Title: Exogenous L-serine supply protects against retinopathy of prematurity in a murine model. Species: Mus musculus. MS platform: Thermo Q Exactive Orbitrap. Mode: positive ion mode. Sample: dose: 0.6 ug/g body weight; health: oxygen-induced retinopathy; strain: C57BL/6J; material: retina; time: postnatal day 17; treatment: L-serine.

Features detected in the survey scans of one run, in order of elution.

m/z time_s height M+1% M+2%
151.1224 286 3.3e4 - -
277.1171 286 2.7e4 - -
265.0782 286 2.7e4 - -
192.8871 286 2.5e4 - -
364.2676 286 2.2e4 - -
123.0789 287 2.3e5 - -
147.9831 287 7.0e4 - -
138.0657 287 3.4e4 - -
252.1081 287 2.3e4 - -
144.0651 290 6.7e4 - -
109.0761 290 6.5e4 - -
137.0817 290 4.1e4 - -
105.0336 290 3.2e4 - -
194.8852 290 2.5e4 - -
384.9766 290 2.4e4 - -
155.0808 290 2.3e4 - -
123.0808 291 1.1e5 - -
89.0713 291 4.6e4 - -
102.0663 291 2.9e4 - -
183.9878 295 6.8e4 - -
206.0473 295 3.2e4 - -
266.0616 296 1.1e5 - -
176.0368 296 5.8e4 - -
192.0680 296 5.6e4 - -
144.9497 296 3.8e4 - -
115.0502 297 3.3e4 - -
205.0633 300 1.1e5 - -
249.0715 300 7.8e4 - -
105.9535 300 4.8e4 - -
249.0351 300 4.5e4 - -
123.9642 300 4.2e4 - -
232.0450 300 3.1e4 - -
120.0807 302 2.4e4 - -
154.0493 304 2.1e5 6 -
148.0421 304 1.6e5 - -
136.0389 304 5.5e4 - -
118.0863 304 4.9e4 - -
204.0317 305 4.0e4 - -
144.9506 305 3.6e4 - -
177.0652 305 2.4e4 - -
152.0492 305 2.3e4 - -
282.1185 308 1.8e5 12 -
103.9553 308 1.4e5 - -
150.0769 308 2.2e4 - -
145.9850 309 1.8e5 - -
121.9661 309 8.9e4 - -
145.0130 309 3.8e4 - -
79.0217 310 7.5e4 - -
266.9305 310 2.7e4 - -
75.0558 313 1.2e5 - -
84.0560 313 1.1e5 - -
114.0662 313 8.9e4 - -
140.0814 313 8.1e4 - -
87.0557 313 7.0e4 - -
117.0658 313 6.8e4 - -
102.0664 313 6.7e4 - -
137.0818 313 6.6e4 - -
113.0710 313 5.8e4 - -
89.0713 313 5.3e4 - -
126.0659 313 5.3e4 - -
89.0349 313 5.2e4 - -
85.0401 313 5.1e4 - -
100.0508 313 5.0e4 - -
128.0815 313 4.6e4 - -
156.0761 313 4.5e4 - -
130.0608 313 4.1e4 - -
131.0812 313 3.4e4 - -
116.0818 313 3.0e4 - -
142.0607 313 2.6e4 - -
123.0660 313 2.4e4 - -
99.0668 313 2.2e4 - -
100.0396 313 2.2e4 - -
211.1181 314 1.1e5 9 -
141.0767 314 3.3e4 - -
124.0521 314 2.2e4 - -
306.9101 316 4.3e4 - -
151.0609 319 6.1e4 - -
485.8393 319 2.4e4 - -
190.0500 319 2.4e4 - -
305.9223 320 8.5e4 - -
140.1430 323 5.5e4 - -
157.1694 324 2.6e4 - -
406.8722 324 2.4e4 - -
98.0715 327 2.4e5 - -
137.0818 327 4.7e4 - -
87.0557 327 4.3e4 - -
75.0558 327 4.1e4 - -
99.0443 327 3.5e4 - -
156.0762 327 3.4e4 - -
117.0658 327 3.1e4 - -
102.0664 327 3.0e4 - -
305.2138 327 2.3e4 - -
303.9240 328 2.1e5 6 -
448.9666 328 4.7e4 - -
182.9220 329 6.0e4 - -
227.9428 329 5.6e4 - -
154.0605 329 5.0e4 - -
81.0339 329 4.9e4 - -
418.8774 329 3.7e4 - -
416.8766 329 3.6e4 - -
117.0546 329 3.4e4 - -
275.9462 329 3.0e4 - -
188.1274 329 2.3e4 - -
417.8785 329 2.2e4 - -
304.2106 331 1.6e5 - -
254.1012 331 6.5e4 - -
359.9585 331 6.0e4 - -
327.9689 331 4.1e4 - -
512.9506 331 3.5e4 - -
357.9566 331 3.1e4 - -
295.9969 331 2.9e4 - -
142.1222 331 2.9e4 - -
170.1169 332 7.1e4 - -
335.9137 332 6.3e4 - -
270.9442 332 3.6e4 - -
358.9578 332 2.3e4 - -
259.9810 333 1.0e5 - -
234.1326 333 7.6e4 - -
119.9936 333 6.4e4 - -
202.1793 333 5.5e4 - -
298.9297 333 4.6e4 - -
92.0334 333 3.8e4 - -
377.1443 333 3.6e4 - -
114.1277 333 3.1e4 - -
297.9220 333 2.8e4 - -
354.9458 333 2.7e4 - -
240.9944 333 2.6e4 - -
300.9254 333 2.5e4 - -
167.0921 335 6.9e4 - -
271.5893 335 6.2e4 30 -
122.0092 335 6.0e4 - -
261.9764 335 4.6e4 - -
218.9546 335 4.0e4 - -
184.9203 335 2.7e4 - -
337.9116 335 2.7e4 - -
233.0945 335 2.3e4 - -
197.9621 336 5.3e4 - -
160.1326 336 4.9e4 - -
253.9573 336 4.5e4 - -
239.1744 337 6.7e4 - -
136.0753 337 4.7e4 - -
161.0196 337 3.5e4 - -
194.9829 341 9.5e4 - -
148.0963 343 1.9e5 6 -
106.0322 343 1.4e5 - -
372.9629 343 5.8e4 - -
374.9613 343 2.8e4 - -
258.1689 343 2.6e4 - -
372.9355 343 2.4e4 - -
137.0454 344 4.8e4 - -
224.0908 344 2.9e4 - -
256.9462 344 2.5e4 - -
166.0203 344 2.5e4 - -
166.0241 344 2.3e4 - -
146.0265 346 1.3e5 6 -
427.9425 346 2.3e4 - -
174.0213 348 1.4e5 9 -
76.0398 348 5.3e4 - -
192.0447 348 4.9e4 - -
162.0213 349 2.9e4 - -
192.0471 350 5.2e4 - -
102.0551 350 4.9e4 - -
269.0246 350 4.1e4 - -
213.0295 352 2.0e5 5 -
133.9983 352 8.8e4 - -
190.9994 352 7.9e4 - -
229.0035 352 3.8e4 - -
151.9580 352 2.7e4 - -
191.0966 353 6.1e4 - -
145.0139 353 2.9e4 - -
235.0114 353 2.4e4 - -
123.0915 354 4.6e4 - -
106.0864 354 3.2e4 - -
158.1170 354 3.1e4 - -
170.0918 354 2.8e4 - -
384.9301 354 2.6e4 - -
303.9194 354 2.5e4 - -
76.0220 356 7.0e4 - -
86.0063 356 5.6e4 - -
105.9534 356 5.0e4 - -
327.0067 356 4.7e4 - -
340.9910 356 2.2e4 - -
204.1222 357 1.2e5 15 -
225.9471 357 1.1e5 - -
219.0789 357 6.4e4 - -
134.0808 357 5.0e4 - -
306.9102 357 4.4e4 - -
89.0189 357 3.0e4 - -
307.0263 357 2.3e4 - -
268.0217 358 2.5e5 - -
151.0609 358 5.9e4 - -
119.0855 358 4.1e4 - -
154.0857 358 2.6e4 - -
280.1531 358 2.6e4 - -
180.0873 358 2.4e4 - -
154.0968 360 5.2e4 - -
160.0421 360 3.7e4 - -
78.3557 360 2.5e4 - -
137.0303 361 6.1e4 - -
135.0237 361 4.9e4 - -
270.1028 361 3.8e4 - -
78.3565 361 2.9e4 - -
186.1845 361 2.6e4 - -
84.6652 361 2.5e4 - -
124.0391 362 1.3e5 - -
137.0584 362 1.1e5 - -
88.0369 362 8.9e4 - -
89.0212 362 5.7e4 - -
102.0284 362 3.7e4 - -
228.2313 362 3.5e4 - -
271.1103 362 3.5e4 - -
139.0330 362 2.2e4 - -
85.0288 363 1.1e5 - -
135.0261 363 1.0e5 - -
246.1007 363 8.7e4 - -
388.1268 363 7.4e4 - -
212.0035 363 5.0e4 - -
329.0038 363 4.7e4 - -
346.0798 363 3.8e4 - -
347.2414 363 2.8e4 - -
178.0712 363 2.2e4 - -
111.0553 365 1.4e5 - -
119.0351 365 1.3e5 - -
140.0294 365 1.0e5 - -
248.1759 365 6.1e4 - -
93.0213 365 5.8e4 - -
330.0244 365 4.9e4 - -
141.1381 365 3.5e4 - -
312.1287 365 3.3e4 - -
78.3561 365 3.0e4 - -
364.2677 365 2.2e4 - -
134.0545 366 1.4e5 - -
246.2385 366 9.9e4 12 -
372.0764 366 8.4e4 - -
435.1643 366 7.9e4 14 -
248.1730 366 7.3e4 - -
105.9535 366 5.9e4 - -
183.1010 366 3.7e4 - -
84.6660 366 3.3e4 - -
109.0318 366 3.3e4 - -
175.0529 366 3.0e4 - -
109.0509 366 2.8e4 - -
418.0465 366 2.6e4 - -
90.0222 366 2.4e4 - -
103.9553 367 1.4e5 - -
88.0387 368 2.7e4 - -
303.1983 368 2.4e4 - -
332.0226 368 2.2e4 - -
134.0551 370 1.0e5 - -
187.0957 370 6.0e4 - -
310.2574 370 4.8e4 - -
75.1002 370 4.0e4 - -
118.0661 370 3.3e4 - -
144.1015 370 3.0e4 - -
177.9903 370 2.9e4 - -
220.0241 370 2.7e4 - -
139.0370 370 2.3e4 - -
353.9348 370 2.2e4 - -
190.0137 371 4.9e4 - -
165.1129 371 3.2e4 - -
138.0657 371 3.0e4 - -
138.1273 371 2.6e4 - -
123.0664 371 2.3e4 - -
302.1948 372 1.3e5 - -
103.9553 372 1.2e5 - -
122.0712 372 9.4e4 - -
112.0870 372 8.4e4 - -
140.0814 372 7.7e4 - -
137.0817 372 6.3e4 - -
136.0865 372 4.6e4 - -
156.0762 372 2.7e4 - -
149.0817 372 2.7e4 - -
148.0864 372 2.3e4 - -
206.0474 372 2.3e4 - -
139.0498 373 2.0e5 - -
298.1135 373 4.6e4 - -
93.0450 373 3.1e4 - -
197.1277 375 1.1e5 10 -
211.9955 375 6.1e4 - -
198.0422 375 5.7e4 - -
168.0319 375 4.5e4 - -
122.0091 375 3.1e4 - -
242.0060 375 3.1e4 - -
227.9694 375 2.5e4 - -
134.0961 375 2.2e4 - -
126.0217 376 1.3e5 - -
180.0318 377 1.8e5 - -
172.0961 377 6.2e4 - -
178.0526 377 4.7e4 - -
245.1486 377 3.6e4 - -
195.0240 381 5.8e4 - -
213.0475 381 5.2e4 - -
148.0421 381 3.6e4 - -
211.0362 381 3.0e4 - -
238.1063 381 2.3e4 - -
229.1537 382 6.9e4 - -
105.9535 382 6.4e4 - -
304.2105 382 3.5e4 - -
101.0711 383 1.9e5 - -
73.0765 383 1.8e5 - -
75.0557 383 1.8e5 - -
112.0869 383 8.4e4 - -
114.0662 383 8.0e4 - -
87.0556 383 7.6e4 - -
140.0814 383 7.3e4 - -
113.0709 383 7.2e4 - -
128.0817 383 6.2e4 - -
89.0713 383 5.8e4 - -
137.0817 383 4.7e4 - -
89.0349 383 4.7e4 - -
72.0449 383 4.5e4 - -
115.0865 383 3.5e4 - -
129.0656 383 2.6e4 - -
99.0667 383 2.3e4 - -
100.0395 383 2.2e4 - -
220.1756 385 1.2e5 - -
122.0091 385 3.6e4 - -
333.1465 385 2.8e4 - -
220.0569 386 1.2e5 10 -
134.0709 386 2.3e4 - -
461.2090 387 6.0e4 - -
221.1142 387 4.9e4 - -
156.1013 387 3.4e4 - -
181.9850 387 3.0e4 - -
260.1594 387 2.2e4 - -
257.1119 389 6.0e4 - -
324.0903 389 3.8e4 - -
315.0123 389 2.6e4 - -
395.0783 389 2.6e4 - -
267.0340 389 2.2e4 - -
113.0594 389 2.2e4 - -
276.1252 390 7.0e4 - -
346.0722 390 3.3e4 - -
190.0603 390 3.1e4 - -
136.0895 391 1.4e5 - -
203.1098 391 6.1e4 - -
124.0755 391 3.0e4 - -
179.0058 391 2.8e4 - -
220.1767 392 1.2e5 10 -
242.1664 392 2.8e4 - -
221.8717 392 2.5e4 - -
88.4573 392 2.5e4 - -
258.1074 392 2.5e4 - -
78.3568 392 2.4e4 - -
137.0584 394 2.5e5 - -
271.0912 394 1.4e5 - -
119.0351 394 1.2e5 - -
177.0077 394 6.5e4 - -
222.1238 394 4.0e4 - -
188.1638 394 4.0e4 - -
84.6664 394 3.5e4 - -
242.1680 394 2.9e4 - -
120.0807 394 2.3e4 - -
158.0806 394 2.2e4 - -
131.1559 395 1.9e5 - -
220.0590 395 1.1e5 - -
182.0474 395 4.3e4 - -
144.9507 395 3.7e4 - -
78.3568 395 3.6e4 - -
174.1118 395 3.5e4 - -
84.6671 395 3.4e4 - -
69.8921 395 2.7e4 - -
88.4583 395 2.6e4 - -
426.0545 395 2.2e4 - -
242.0321 395 2.2e4 - -
139.0497 396 2.3e5 6 -
129.7491 396 4.4e4 - -
130.5697 396 4.0e4 - -
88.4565 396 2.6e4 - -
160.0962 396 2.4e4 - -
113.0540 396 2.4e4 - -
157.2571 396 2.3e4 - -
103.9554 398 1.2e5 - -
185.0994 398 3.5e4 - -
100.6450 398 2.4e4 - -
244.1532 399 1.0e5 12 -
152.0561 399 7.4e4 - -
217.1174 399 4.0e4 - -
79.0421 399 3.8e4 - -
272.0944 399 3.3e4 - -
215.0841 399 2.6e4 - -
78.3579 399 2.5e4 - -
132.1654 400 2.2e5 - -
130.5676 400 2.4e4 - -
129.7515 400 2.4e4 - -
252.0525 400 2.2e4 - -
293.0733 400 2.2e4 - -
305.0133 400 2.2e4 - -
90.0553 402 1.7e5 - -
132.0652 402 1.4e5 - -
275.0739 402 4.8e4 - -
200.0909 402 3.6e4 - -
371.0311 402 3.6e4 - -
511.1267 402 2.8e4 - -
174.0754 402 2.7e4 - -
167.0688 402 2.5e4 - -
133.0492 402 2.2e4 - -
245.0758 403 2.1e5 10 -
281.0471 403 1.2e5 9 -
314.0904 403 9.5e4 - -
